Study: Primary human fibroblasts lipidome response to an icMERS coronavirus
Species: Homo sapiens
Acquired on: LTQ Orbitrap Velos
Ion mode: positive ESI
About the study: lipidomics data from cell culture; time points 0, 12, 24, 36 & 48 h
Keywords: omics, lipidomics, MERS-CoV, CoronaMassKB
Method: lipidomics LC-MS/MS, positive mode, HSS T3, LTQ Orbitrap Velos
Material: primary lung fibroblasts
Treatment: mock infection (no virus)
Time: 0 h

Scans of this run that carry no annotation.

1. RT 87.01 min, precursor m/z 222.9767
* 206.004 -> 12.38,
* 205.145 -> 100.00,
* 204.247 -> 7.51,
* 195.134 -> 11.39,
* 182.023 -> 43.70,
* 180.131 -> 4.73,
* 177.103 -> 34.30,
* 167.129 -> 8.50,
* 165.092 -> 11.65,
* 163.100 -> 32.25,
* 162.062 -> 4.34,
* 149.015 -> 6.89,
* 125.078 -> 4.70,
* 123.018 -> 4.28,
* 113.154 -> 4.32,
* 99.032 -> 7.79,
* 95.052 -> 14.66

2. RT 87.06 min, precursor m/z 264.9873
* 264.987 -> 76.22,
* 224.979 -> 30.76,
* 223.978 -> 68.36,
* 222.977 -> 100.00,
* 221.993 -> 9.14

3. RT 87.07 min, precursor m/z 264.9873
* 248.260 -> 4.75,
* 247.232 -> 100.00,
* 246.178 -> 12.43,
* 229.247 -> 7.23,
* 223.153 -> 6.50,
* 222.116 -> 5.21,
* 221.123 -> 6.06,
* 219.279 -> 8.50,
* 207.067 -> 8.05,
* 204.997 -> 17.32,
* 204.128 -> 4.82,
* 181.113 -> 11.09,
* 179.180 -> 8.18,
* 177.206 -> 5.78,
* 151.099 -> 6.41,
* 149.086 -> 5.86,
* 134.123 -> 7.43,
* 133.038 -> 43.07,
* 132.122 -> 47.36,
* 123.848 -> 5.73,
* 111.088 -> 5.82

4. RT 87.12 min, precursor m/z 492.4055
* 484.411 -> 14.07,
* 483.686 -> 18.27,
* 476.269 -> 4.91,
* 475.396 -> 75.29,
* 474.534 -> 88.33,
* 473.771 -> 4.86,
* 464.507 -> 16.00,
* 457.399 -> 14.38,
* 451.365 -> 6.46,
* 450.525 -> 7.62,
* 449.491 -> 9.51,
* 447.491 -> 100.00,
* 446.658 -> 12.78,
* 434.454 -> 40.67,
* 433.325 -> 20.72,
* 432.394 -> 7.64,
* 431.442 -> 14.60,
* 430.515 -> 6.05,
* 419.471 -> 5.88,
* 410.393 -> 18.38,
* 407.202 -> 25.27,
* 404.386 -> 6.45,
* 384.677 -> 5.64,
* 379.418 -> 4.96,
* 376.405 -> 5.89,
* 369.240 -> 5.66,
* 367.070 -> 4.86,
* 351.177 -> 4.72,
* 334.061 -> 6.17,
* 325.371 -> 8.01,
* 319.228 -> 5.51,
* 300.164 -> 6.15,
* 277.217 -> 6.51,
* 261.990 -> 5.15,
* 252.263 -> 6.08,
* 248.265 -> 5.39

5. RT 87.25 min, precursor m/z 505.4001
* 497.137 -> 39.26,
* 488.448 -> 27.76,
* 487.552 -> 100.00,
* 474.411 -> 7.61,
* 473.402 -> 5.31,
* 469.329 -> 8.70,
* 463.514 -> 4.96,
* 462.272 -> 4.55,
* 459.529 -> 20.20,
* 447.398 -> 31.18,
* 446.291 -> 8.60,
* 445.351 -> 26.66,
* 443.468 -> 16.19,
* 437.108 -> 9.12,
* 429.460 -> 8.12,
* 423.477 -> 5.46,
* 421.051 -> 7.60,
* 420.114 -> 6.31,
* 417.405 -> 4.22,
* 413.370 -> 8.22,
* 392.844 -> 6.75,
* 391.203 -> 5.04,
* 388.209 -> 6.59,
* 386.666 -> 5.02,
* 345.147 -> 6.13,
* 334.202 -> 8.47,
* 304.080 -> 4.97,
* 290.180 -> 12.59,
* 283.126 -> 4.76,
* 277.216 -> 5.77,
* 255.162 -> 4.03,
* 235.189 -> 5.92,
* 223.123 -> 5.66,
* 220.930 -> 8.89,
* 211.270 -> 4.10,
* 178.872 -> 4.20

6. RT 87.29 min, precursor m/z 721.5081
* 705.684 -> 8.23,
* 704.676 -> 57.09,
* 703.907 -> 41.89,
* 703.133 -> 41.08,
* 693.855 -> 12.44,
* 685.941 -> 13.94,
* 675.616 -> 13.57,
* 674.577 -> 13.39,
* 672.865 -> 9.35,
* 666.663 -> 10.74,
* 665.503 -> 12.08,
* 662.759 -> 24.34,
* 661.611 -> 100.00,
* 653.392 -> 12.35,
* 645.516 -> 9.76,
* 639.090 -> 8.89,
* 636.593 -> 15.25,
* 627.670 -> 10.43,
* 620.530 -> 7.86,
* 618.273 -> 13.43,
* 597.752 -> 16.76,
* 580.586 -> 24.76,
* 574.466 -> 11.65,
* 559.233 -> 22.48,
* 533.459 -> 9.26,
* 517.423 -> 7.98,
* 515.453 -> 12.84,
* 479.372 -> 27.00,
* 452.434 -> 7.85,
* 421.498 -> 8.16,
* 400.197 -> 9.00,
* 357.332 -> 15.14,
* 351.153 -> 9.04,
* 185.147 -> 13.19,
* 184.025 -> 43.10,
* 180.069 -> 9.77

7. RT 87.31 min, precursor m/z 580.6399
* 571.570 -> 4.22,
* 564.474 -> 7.40,
* 563.655 -> 65.74,
* 562.710 -> 100.00,
* 544.482 -> 5.41,
* 539.434 -> 7.22,
* 523.366 -> 8.79,
* 521.553 -> 8.39,
* 520.666 -> 7.79,
* 499.212 -> 4.45,
* 495.320 -> 4.40,
* 493.704 -> 4.50,
* 481.258 -> 4.20,
* 449.484 -> 4.37,
* 443.306 -> 4.18

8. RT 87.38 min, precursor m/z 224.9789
* 224.979 -> 100.00,
* 207.976 -> 0.77,
* 197.037 -> 0.52,
* 196.966 -> 1.93,
* 184.968 -> 0.84,
* 183.113 -> 1.93,
* 179.027 -> 2.99,
* 166.979 -> 0.65,
* 166.957 -> 12.84,
* 162.001 -> 1.84,
* 138.000 -> 3.62,
* 108.904 -> 0.66,
* 105.033 -> 0.55

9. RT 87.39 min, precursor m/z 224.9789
* 208.166 -> 19.45,
* 207.135 -> 100.00,
* 197.182 -> 4.86,
* 189.203 -> 16.44,
* 184.039 -> 28.49,
* 183.055 -> 24.68,
* 179.011 -> 69.87,
* 167.113 -> 9.81,
* 165.146 -> 22.03,
* 69.038 -> 4.57

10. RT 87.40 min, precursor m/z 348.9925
* 305.242 -> 44.95,
* 288.984 -> 100.00,
* 265.059 -> 37.09,
* 250.763 -> 34.28,
* 218.904 -> 38.96,
* 158.181 -> 38.89,
* 123.118 -> 44.77,
* 115.014 -> 37.19

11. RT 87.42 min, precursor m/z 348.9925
* 344.261 -> 8.01,
* 332.241 -> 13.45,
* 331.253 -> 100.00,
* 322.273 -> 8.19,
* 320.232 -> 8.50,
* 313.206 -> 16.88,
* 307.971 -> 4.24,
* 307.002 -> 9.79,
* 306.127 -> 4.43,
* 305.234 -> 20.67,
* 303.067 -> 4.93,
* 296.196 -> 4.31,
* 291.233 -> 16.64,
* 289.174 -> 34.96,
* 288.122 -> 5.62,
* 279.267 -> 5.97,
* 277.210 -> 7.83,
* 265.095 -> 5.28,
* 253.027 -> 5.13,
* 247.164 -> 4.36,
* 245.245 -> 4.15,
* 233.122 -> 12.71,
* 178.952 -> 4.06,
* 175.220 -> 7.78,
* 131.169 -> 6.33

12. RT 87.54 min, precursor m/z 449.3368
* 433.232 -> 18.37,
* 432.195 -> 34.13,
* 431.503 -> 100.00,
* 430.767 -> 6.11,
* 419.853 -> 11.30,
* 418.445 -> 7.20,
* 413.383 -> 12.66,
* 408.295 -> 11.09,
* 405.380 -> 12.27,
* 393.215 -> 9.79,
* 391.196 -> 41.67,
* 390.346 -> 7.69,
* 389.376 -> 27.69,
* 388.454 -> 7.97,
* 365.136 -> 5.98,
* 359.786 -> 5.15,
* 343.346 -> 7.00,
* 317.302 -> 6.30,
* 309.265 -> 18.73,
* 308.148 -> 8.03,
* 291.153 -> 57.37,
* 290.126 -> 43.36,
* 289.290 -> 24.10,
* 279.117 -> 6.60,
* 255.262 -> 6.16,
* 221.012 -> 8.25,
* 179.115 -> 4.93,
* 149.944 -> 6.77,
* 149.060 -> 6.05,
* 143.085 -> 11.91,
* 142.132 -> 40.04,
* 141.129 -> 47.36,
* 123.016 -> 7.95,
* 100.099 -> 7.49,
* 99.029 -> 13.33,
* 85.082 -> 13.64

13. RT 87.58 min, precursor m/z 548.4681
* 539.884 -> 70.02,
* 532.214 -> 16.43,
* 531.479 -> 96.09,
* 530.420 -> 100.00,
* 514.701 -> 6.20,
* 513.271 -> 14.67,
* 506.590 -> 28.34,
* 505.365 -> 8.80,
* 504.308 -> 10.55,
* 503.455 -> 7.09,
* 502.381 -> 6.27,
* 495.533 -> 7.88,
* 493.214 -> 7.69,
* 490.438 -> 22.35,
* 489.298 -> 48.97,
* 488.176 -> 15.44,
* 487.542 -> 9.05,
* 474.873 -> 33.11,
* 471.550 -> 6.87,
* 467.246 -> 7.45,
* 464.227 -> 11.68,
* 463.389 -> 16.48,
* 460.451 -> 6.90,
* 449.355 -> 6.60,
* 419.380 -> 15.99,
* 418.382 -> 7.06,
* 403.305 -> 6.46,
* 379.238 -> 8.14,
* 378.261 -> 6.38,
* 371.389 -> 8.13,
* 332.381 -> 6.41,
* 306.111 -> 11.46,
* 305.362 -> 16.87,
* 294.245 -> 10.10,
* 205.149 -> 7.17,
* 179.052 -> 8.97

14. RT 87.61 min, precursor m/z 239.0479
* 211.193 -> 5.06,
* 197.046 -> 17.82,
* 196.063 -> 11.73,
* 195.067 -> 7.23,
* 181.086 -> 11.40,
* 179.109 -> 100.00,
* 133.006 -> 13.37,
* 89.079 -> 6.76

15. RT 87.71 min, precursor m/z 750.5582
* 733.812 -> 39.23,
* 732.616 -> 64.47,
* 715.791 -> 42.37,
* 712.441 -> 20.23,
* 707.701 -> 10.68,
* 706.761 -> 40.40,
* 697.666 -> 11.37,
* 693.698 -> 15.99,
* 692.079 -> 21.53,
* 690.924 -> 55.21,
* 688.504 -> 19.98,
* 678.693 -> 13.02,
* 668.338 -> 10.47,
* 666.754 -> 10.88,
* 665.540 -> 28.70,
* 660.519 -> 10.14,
* 653.896 -> 12.49,
* 638.734 -> 14.24,
* 626.808 -> 41.62,
* 612.655 -> 16.13,
* 609.746 -> 9.04,
* 569.867 -> 10.39,
* 523.263 -> 9.08,
* 484.207 -> 11.76,
* 481.766 -> 20.21,
* 451.554 -> 10.75,
* 444.422 -> 13.19,
* 418.194 -> 9.93,
* 390.373 -> 30.90,
* 364.448 -> 25.28,
* 350.179 -> 10.23,
* 301.135 -> 12.48,
* 223.209 -> 13.35,
* 186.025 -> 10.82,
* 185.084 -> 21.75,
* 184.035 -> 100.00

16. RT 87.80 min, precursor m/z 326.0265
* 318.305 -> 6.54,
* 309.258 -> 22.80,
* 308.331 -> 34.28,
* 291.066 -> 4.18,
* 281.325 -> 9.34,
* 280.281 -> 4.76,
* 267.988 -> 4.48,
* 267.034 -> 50.10,
* 265.989 -> 100.00,
* 265.284 -> 9.97,
* 253.168 -> 4.95,
* 207.150 -> 5.00,
* 135.075 -> 4.16

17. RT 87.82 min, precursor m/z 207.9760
* 207.976 -> 100.00,
* 190.122 -> 2.13,
* 166.086 -> 2.86,
* 127.131 -> 0.92,
* 102.854 -> 0.91

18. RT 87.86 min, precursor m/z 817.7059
* 800.655 -> 9.28,
* 799.820 -> 46.66,
* 758.661 -> 13.90,
* 757.591 -> 10.94,
* 740.668 -> 5.39,
* 686.611 -> 9.95,
* 362.394 -> 4.60,
* 186.038 -> 10.50,
* 184.990 -> 21.84,
* 183.971 -> 100.00

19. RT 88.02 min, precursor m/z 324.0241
* 307.953 -> 4.39,
* 307.273 -> 22.45,
* 306.259 -> 53.03,
* 305.315 -> 45.31,
* 296.317 -> 5.86,
* 295.323 -> 4.03,
* 288.115 -> 4.29,
* 282.925 -> 4.90,
* 282.144 -> 13.62,
* 281.220 -> 6.86,
* 280.247 -> 4.21,
* 279.128 -> 7.12,
* 278.332 -> 4.09,
* 267.055 -> 5.79,
* 266.110 -> 19.43,
* 265.099 -> 100.00,
* 264.015 -> 84.91,
* 263.287 -> 11.01,
* 261.221 -> 8.45,
* 239.106 -> 14.17,
* 237.124 -> 4.69,
* 222.883 -> 5.16,
* 210.270 -> 8.44,
* 209.126 -> 8.03,
* 180.041 -> 10.74,
* 179.145 -> 23.28,
* 168.098 -> 6.37,
* 165.136 -> 4.35

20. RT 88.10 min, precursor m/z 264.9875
* 264.987 -> 73.29,
* 224.979 -> 27.37,
* 223.978 -> 69.48,
* 222.977 -> 100.00,
* 221.993 -> 8.47

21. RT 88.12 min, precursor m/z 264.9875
* 248.162 -> 17.70,
* 247.266 -> 95.56,
* 246.187 -> 6.69,
* 237.233 -> 11.43,
* 233.174 -> 6.59,
* 229.191 -> 15.88,
* 223.200 -> 10.21,
* 221.273 -> 5.03,
* 219.116 -> 12.32,
* 209.085 -> 15.19,
* 207.026 -> 10.93,
* 205.171 -> 23.56,
* 191.131 -> 13.01,
* 181.060 -> 5.90,
* 179.183 -> 5.10,
* 177.126 -> 6.72,
* 169.220 -> 5.30,
* 166.096 -> 6.49,
* 163.169 -> 13.20,
* 137.004 -> 4.05,
* 135.105 -> 5.80,
* 134.098 -> 19.53,
* 133.053 -> 85.84,
* 132.052 -> 100.00,
* 127.050 -> 5.32,
* 125.124 -> 6.78,
* 109.126 -> 4.43

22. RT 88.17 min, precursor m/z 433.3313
* 416.436 -> 69.63,
* 415.390 -> 81.69,
* 397.471 -> 5.81,
* 391.138 -> 11.77,
* 389.406 -> 5.57,
* 387.476 -> 7.46,
* 377.078 -> 8.00,
* 376.258 -> 14.99,
* 375.348 -> 24.04,
* 374.313 -> 15.58,
* 373.253 -> 30.22,
* 353.377 -> 10.52,
* 351.375 -> 7.21,
* 348.225 -> 5.85,
* 344.366 -> 7.49,
* 329.152 -> 10.02,
* 323.081 -> 74.22,
* 322.095 -> 5.01,
* 321.010 -> 63.62,
* 319.012 -> 13.82,
* 317.202 -> 6.76,
* 307.245 -> 36.72,
* 293.309 -> 17.96,
* 289.269 -> 100.00,
* 275.079 -> 90.09,
* 271.009 -> 5.05,
* 268.200 -> 5.90,
* 210.973 -> 9.42,
* 209.015 -> 5.22,
* 178.107 -> 10.31,
* 155.112 -> 5.76,
* 148.950 -> 12.30,
* 141.119 -> 60.94,
* 137.023 -> 6.26,
* 99.019 -> 15.01,
* 85.121 -> 52.15

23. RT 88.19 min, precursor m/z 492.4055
* 484.091 -> 41.16,
* 476.450 -> 5.73,
* 475.449 -> 62.46,
* 474.399 -> 100.00,
* 457.340 -> 6.38,
* 456.437 -> 16.04,
* 450.382 -> 5.00,
* 447.414 -> 43.03,
* 436.127 -> 5.33,
* 435.340 -> 22.26,
* 434.196 -> 10.90,
* 433.266 -> 21.04,
* 432.453 -> 15.79,
* 409.998 -> 6.79,
* 407.287 -> 10.51,
* 405.333 -> 8.05,
* 404.326 -> 6.70,
* 392.406 -> 5.45,
* 386.355 -> 7.43,
* 380.265 -> 4.56,
* 361.384 -> 7.11,
* 355.747 -> 6.45,
* 331.149 -> 6.47,
* 329.259 -> 6.83,
* 314.187 -> 5.79,
* 310.948 -> 8.01,
* 291.110 -> 5.07,
* 283.253 -> 6.63,
* 279.217 -> 5.79,
* 270.222 -> 31.47,
* 264.153 -> 7.64,
* 245.255 -> 5.96,
* 210.037 -> 6.65,
* 180.054 -> 4.80,
* 175.091 -> 6.18,
* 123.136 -> 4.66

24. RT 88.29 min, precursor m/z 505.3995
* 497.199 -> 22.20,
* 488.500 -> 20.90,
* 487.520 -> 100.00,
* 479.369 -> 4.06,
* 469.720 -> 7.41,
* 462.401 -> 4.68,
* 459.498 -> 7.87,
* 454.458 -> 6.74,
* 453.269 -> 6.99,
* 447.354 -> 28.49,
* 445.347 -> 21.33,
* 437.961 -> 5.48,
* 423.320 -> 4.74,
* 420.244 -> 13.18,
* 418.147 -> 5.69,
* 417.249 -> 13.90,
* 399.323 -> 4.82,
* 387.409 -> 5.43,
* 374.174 -> 4.08,
* 359.197 -> 4.28,
* 343.236 -> 5.61,
* 331.075 -> 5.54,
* 323.206 -> 4.68,
* 281.253 -> 8.43,
* 273.161 -> 4.20

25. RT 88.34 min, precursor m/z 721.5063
* 705.687 -> 10.79,
* 704.978 -> 23.62,
* 704.363 -> 39.28,
* 703.432 -> 100.00,
* 699.307 -> 13.54,
* 686.138 -> 26.68,
* 679.839 -> 16.80,
* 678.325 -> 14.53,
* 677.354 -> 16.09,
* 664.453 -> 11.75,
* 663.647 -> 18.17,
* 661.459 -> 61.09,
* 659.642 -> 16.67,
* 647.564 -> 7.84,
* 638.150 -> 8.62,
* 636.279 -> 18.82,
* 632.435 -> 20.81,
* 623.686 -> 8.80,
* 608.436 -> 11.98,
* 605.354 -> 10.63,
* 597.687 -> 8.59,
* 575.597 -> 15.92,
* 572.421 -> 13.88,
* 571.023 -> 11.66,
* 558.195 -> 12.02,
* 551.448 -> 15.23,
* 535.344 -> 8.08,
* 533.441 -> 9.23,
* 464.548 -> 14.25,
* 455.264 -> 20.59,
* 429.205 -> 13.80,
* 378.448 -> 8.42,
* 361.261 -> 8.76,
* 291.254 -> 8.00,
* 184.044 -> 53.89,
* 163.893 -> 8.12

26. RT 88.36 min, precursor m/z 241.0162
* 223.124 -> 49.56,
* 205.137 -> 15.62,
* 200.077 -> 4.75,
* 199.144 -> 12.79,
* 195.153 -> 15.12,
* 182.983 -> 10.31,
* 181.964 -> 96.29,
* 180.997 -> 100.00,
* 142.007 -> 5.26,
* 86.054 -> 22.49

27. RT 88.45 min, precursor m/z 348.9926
* 346.178 -> 50.64,
* 331.272 -> 30.72,
* 298.880 -> 32.47,
* 288.983 -> 100.00,
* 276.104 -> 38.49,
* 212.938 -> 41.24

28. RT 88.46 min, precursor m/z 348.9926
* 346.227 -> 5.00,
* 333.841 -> 11.58,
* 332.320 -> 27.69,
* 331.349 -> 100.00,
* 321.288 -> 11.76,
* 313.166 -> 15.39,
* 307.222 -> 28.64,
* 291.171 -> 25.15,
* 289.187 -> 13.43,
* 287.206 -> 12.23,
* 264.251 -> 4.30,
* 255.106 -> 4.43,
* 249.191 -> 4.48,
* 247.181 -> 6.99,
* 233.132 -> 6.56,
* 229.106 -> 5.48,
* 221.022 -> 5.51,
* 220.196 -> 4.06,
* 217.156 -> 6.59,
* 209.204 -> 9.86,
* 195.117 -> 9.82,
* 191.103 -> 9.97,
* 179.017 -> 15.47,
* 175.083 -> 6.27,
* 155.126 -> 4.88,
* 86.092 -> 6.51

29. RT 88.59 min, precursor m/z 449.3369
* 441.453 -> 4.78,
* 440.030 -> 13.17,
* 432.269 -> 23.86,
* 431.343 -> 100.00,
* 421.700 -> 4.57,
* 406.382 -> 5.04,
* 393.288 -> 4.10,
* 391.249 -> 31.49,
* 389.235 -> 35.67,
* 386.975 -> 11.88,
* 368.381 -> 4.76,
* 365.097 -> 11.79,
* 364.204 -> 8.57,
* 356.361 -> 4.71,
* 349.408 -> 7.29,
* 335.204 -> 10.49,
* 332.355 -> 4.47,
* 309.340 -> 21.74,
* 308.353 -> 24.38,
* 305.360 -> 4.86,
* 301.372 -> 4.49,
* 291.221 -> 42.43,
* 290.234 -> 33.67,
* 289.148 -> 7.09,
* 227.125 -> 5.69,
* 177.130 -> 4.25,
* 143.033 -> 11.39,
* 142.048 -> 33.45,
* 141.143 -> 29.81,
* 100.125 -> 10.69,
* 99.028 -> 8.26

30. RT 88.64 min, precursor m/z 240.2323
* 223.194 -> 15.59,
* 222.237 -> 21.74,
* 206.181 -> 4.37,
* 200.146 -> 4.60,
* 199.067 -> 9.47,
* 196.187 -> 6.81,
* 195.168 -> 6.52,
* 194.238 -> 10.05,
* 181.973 -> 50.24,
* 181.070 -> 100.00,
* 180.034 -> 49.80,
* 179.206 -> 7.82,
* 139.036 -> 5.97,
* 86.051 -> 10.09
